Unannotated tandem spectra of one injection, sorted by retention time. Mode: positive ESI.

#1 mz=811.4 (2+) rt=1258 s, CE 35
m/z,RA
736.7,999
680.2,527
788.2,186
1164.6,160
722.7,144
737.6,141
666.1,136
1165.7,102
1221.7,80
1065.6,73
681.2,68
793.2,65
1222.6,44
723.6,42

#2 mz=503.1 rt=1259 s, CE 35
m/z,RA
255.2,999
256.3,118

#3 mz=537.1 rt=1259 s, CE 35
m/z,RA
177.2,999
519.1,174
343.1,93
501.3,71
287.2,66
325.2,43
368.9,42

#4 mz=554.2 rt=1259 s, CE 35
m/z,RA
536.7,999
177.2,702
519.2,243
501.3,115
343.2,79
518.3,76
342.6,75
535.1,65
367.2,59
542.3,44
533.7,42
368.8,41

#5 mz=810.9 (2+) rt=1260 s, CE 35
m/z,RA
680.1,999
737.1,972
736.4,915
722.6,314
1164.7,312
788.2,244
1165.7,231
666.6,181
665.9,155
681.0,136
1221.7,124
1065.6,123
1222.7,123
793.7,115
789.0,101
994.5,84
1066.6,67
738.2,54

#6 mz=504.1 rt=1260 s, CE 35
m/z,RA
255.1,999
256.2,142

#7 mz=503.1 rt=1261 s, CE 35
m/z,RA
255.1,999
256.2,116

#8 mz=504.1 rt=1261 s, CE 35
m/z,RA
255.2,999
256.2,143

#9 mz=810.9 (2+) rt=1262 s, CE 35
m/z,RA
736.4,999
737.1,937
679.9,775
680.6,440
1164.6,375
722.7,322
788.1,279
666.1,271
1165.6,178
1221.7,155
1065.6,154
793.7,124
738.0,103
1222.8,101
994.6,92
793.1,78
727.7,69
789.2,67

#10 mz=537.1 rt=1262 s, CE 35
m/z,RA
177.1,999
519.0,331
287.2,130
501.0,108
369.0,87
343.1,83
517.4,60

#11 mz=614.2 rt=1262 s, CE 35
m/z,RA
207.1,999
181.2,154
595.0,142
415.0,127
397.1,124
192.1,67
208.2,53

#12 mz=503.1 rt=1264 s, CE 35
m/z,RA
255.1,999
256.1,106

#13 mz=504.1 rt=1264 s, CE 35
m/z,RA
255.2,999
256.2,151

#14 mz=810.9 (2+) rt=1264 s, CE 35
m/z,RA
736.7,999
680.1,616
1164.6,194
737.6,191
1165.7,108
681.1,108
723.1,104
787.8,104
1221.7,100
665.8,99
666.6,97
788.4,80
1065.6,78
722.5,73
727.8,71
793.8,68
1222.7,61
1066.6,53

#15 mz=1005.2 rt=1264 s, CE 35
m/z,RA
503.0,999
980.9,120

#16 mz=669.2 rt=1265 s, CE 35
m/z,RA
249.2,999
529.2,362
496.9,358
251.2,298
510.3,284
233.2,211
635.3,195
267.0,174
511.4,162
633.3,131
636.5,105
479.2,100
650.5,97
631.3,80
637.1,57
263.2,51
649.6,42

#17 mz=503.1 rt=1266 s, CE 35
m/z,RA
255.1,999
256.1,118

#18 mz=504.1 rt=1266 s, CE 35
m/z,RA
255.2,999
256.2,144

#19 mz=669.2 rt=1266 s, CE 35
m/z,RA
249.2,999
497.1,432
529.2,283
251.2,271
267.1,242
510.3,213
233.3,175
511.2,150
635.4,140
219.2,99
633.3,96
636.3,90
650.7,88
263.1,56
461.1,56
467.1,55
479.2,54
631.2,50

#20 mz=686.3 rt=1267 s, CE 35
m/z,RA
249.2,999
497.1,281
267.1,178
251.2,177
529.2,135
233.2,84
511.1,65
263.2,46
219.2,42
515.0,40

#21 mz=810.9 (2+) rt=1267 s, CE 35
m/z,RA
736.4,999
737.2,871
680.6,712
679.8,477
1164.6,288
788.2,249
722.7,238
1165.6,202
1221.7,199
666.0,162
1065.6,141
666.7,135
793.6,118
1222.7,102
728.0,88
738.1,77
723.7,73
994.6,68

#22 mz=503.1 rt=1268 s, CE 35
m/z,RA
255.2,999
256.2,123

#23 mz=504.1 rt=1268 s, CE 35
m/z,RA
255.2,999
256.2,148

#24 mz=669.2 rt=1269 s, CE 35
m/z,RA
249.3,999
529.1,401
635.3,386
497.1,378
510.2,346
251.3,279
233.2,271
266.8,195
636.3,150
650.9,124
263.2,105
219.1,104
633.3,102
511.4,85
637.3,85
496.5,85
452.3,69
615.2,57

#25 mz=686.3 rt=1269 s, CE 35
m/z,RA
249.2,999
497.2,282
251.3,214
266.9,210
529.3,160
233.3,108
511.4,48

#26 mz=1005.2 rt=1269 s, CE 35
m/z,RA
503.1,999

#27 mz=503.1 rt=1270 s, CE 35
m/z,RA
255.1,999
256.2,146

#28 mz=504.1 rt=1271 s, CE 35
m/z,RA
255.1,999
256.2,153

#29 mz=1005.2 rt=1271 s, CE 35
m/z,RA
503.2,999

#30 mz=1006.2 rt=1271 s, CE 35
m/z,RA
503.1,999

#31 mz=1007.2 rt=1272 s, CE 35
m/z,RA
503.2,999
504.2,189

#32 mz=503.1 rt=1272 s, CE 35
m/z,RA
255.1,999
256.2,137

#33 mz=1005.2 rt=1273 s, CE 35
m/z,RA
503.1,999

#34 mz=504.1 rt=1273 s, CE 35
m/z,RA
255.1,999
256.1,157

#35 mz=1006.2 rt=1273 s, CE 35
m/z,RA
503.2,999

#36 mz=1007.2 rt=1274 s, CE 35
m/z,RA
503.1,999
504.1,276

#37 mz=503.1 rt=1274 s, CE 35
m/z,RA
255.2,999
256.2,123

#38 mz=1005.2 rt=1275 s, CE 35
m/z,RA
503.1,999

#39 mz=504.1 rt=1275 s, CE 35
m/z,RA
255.1,999
256.1,140

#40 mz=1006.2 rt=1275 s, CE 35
m/z,RA
503.1,999

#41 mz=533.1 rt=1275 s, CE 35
m/z,RA
285.1,999
286.1,143

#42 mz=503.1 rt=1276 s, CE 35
m/z,RA
255.1,999
256.2,130

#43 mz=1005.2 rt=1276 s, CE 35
m/z,RA
503.1,999

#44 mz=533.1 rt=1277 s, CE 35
m/z,RA
285.2,999
286.2,135

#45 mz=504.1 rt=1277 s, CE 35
m/z,RA
255.1,999
256.1,155

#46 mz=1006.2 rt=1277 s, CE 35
m/z,RA
503.2,999

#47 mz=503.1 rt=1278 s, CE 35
m/z,RA
255.2,999
256.3,134

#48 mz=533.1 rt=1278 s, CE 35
m/z,RA
285.1,999
286.2,144

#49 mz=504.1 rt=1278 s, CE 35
m/z,RA
255.2,999
256.1,144

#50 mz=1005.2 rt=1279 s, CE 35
m/z,RA
503.1,999

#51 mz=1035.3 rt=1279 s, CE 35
m/z,RA
533.0,999
503.2,260

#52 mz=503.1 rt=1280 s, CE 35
m/z,RA
255.2,999
256.2,135

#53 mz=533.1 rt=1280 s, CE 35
m/z,RA
285.2,999
286.1,150

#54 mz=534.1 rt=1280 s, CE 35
m/z,RA
285.2,999
286.2,161

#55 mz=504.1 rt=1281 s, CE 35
m/z,RA
255.1,999
256.1,153

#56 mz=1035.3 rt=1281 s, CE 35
m/z,RA
533.2,999
503.2,141

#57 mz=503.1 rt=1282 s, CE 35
m/z,RA
255.2,999
256.2,128

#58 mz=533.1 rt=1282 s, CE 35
m/z,RA
285.1,999
286.2,130

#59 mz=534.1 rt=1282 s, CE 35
m/z,RA
285.1,999
286.1,152

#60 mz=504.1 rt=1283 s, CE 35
m/z,RA
255.1,999
256.1,142

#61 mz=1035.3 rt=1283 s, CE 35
m/z,RA
533.2,999
503.1,356
769.2,170
812.0,157
629.1,81

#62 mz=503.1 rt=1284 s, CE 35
m/z,RA
255.1,999
256.2,125

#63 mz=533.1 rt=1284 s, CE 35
m/z,RA
285.2,999
286.2,133

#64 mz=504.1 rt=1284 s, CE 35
m/z,RA
255.2,999
256.2,139

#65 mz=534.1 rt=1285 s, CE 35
m/z,RA
285.1,999
286.2,161
387.3,55

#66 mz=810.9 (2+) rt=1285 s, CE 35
m/z,RA
736.7,999
680.1,636
666.1,201
737.7,197
1164.6,167
788.2,164
722.6,130
1165.7,118
681.1,111
793.7,100
1221.6,86
1065.6,78
727.9,71
1222.7,55
792.9,51
667.1,48
723.6,44
1066.6,44

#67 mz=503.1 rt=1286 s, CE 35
m/z,RA
255.1,999
256.2,144

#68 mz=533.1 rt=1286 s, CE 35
m/z,RA
285.2,999
286.2,135
387.3,115

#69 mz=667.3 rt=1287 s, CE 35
m/z,RA
635.3,999
510.2,737
636.4,342
452.3,206
511.3,193
478.2,177
337.2,105
617.2,93
496.0,86
631.4,71
453.3,61
599.4,58
479.2,44
591.2,42
607.2,42

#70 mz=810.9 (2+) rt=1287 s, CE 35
m/z,RA
736.7,999
680.1,520
1164.6,170
666.1,160
737.7,159
722.7,150
787.9,119
1165.7,118
681.1,114
788.7,111
1221.7,81
793.3,74
1065.6,62
727.7,58
1222.7,55
667.1,49
994.5,48
1066.6,47

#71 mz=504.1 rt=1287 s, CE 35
m/z,RA
255.1,999
256.1,144

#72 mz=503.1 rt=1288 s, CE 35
m/z,RA
255.2,999
256.3,130
323.3,50

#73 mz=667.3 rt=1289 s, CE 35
m/z,RA
635.3,999
510.2,762
636.4,393
452.3,236
511.3,205
478.1,166
337.2,95
617.2,95
631.2,85
453.4,68
496.1,65
575.2,44
479.3,44
649.3,44
599.3,42
591.3,42
618.2,41

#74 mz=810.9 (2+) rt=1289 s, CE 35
m/z,RA
736.7,999
680.2,648
737.6,209
1164.6,205
666.2,195
788.1,184
722.7,168
1165.6,142
681.1,125
1065.6,89
1221.7,82
793.2,80
1222.6,69
727.8,58
789.1,51
793.9,48
994.6,45
1066.6,44

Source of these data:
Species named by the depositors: Glycine max
Instrument: LTQ-FT (Thermo Fisher Scientific)
This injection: organism: Glycine max; cultivar: Kamogawashichiri; tissue: green seed
Title: Comparison of seed metabolites among soybean varieties
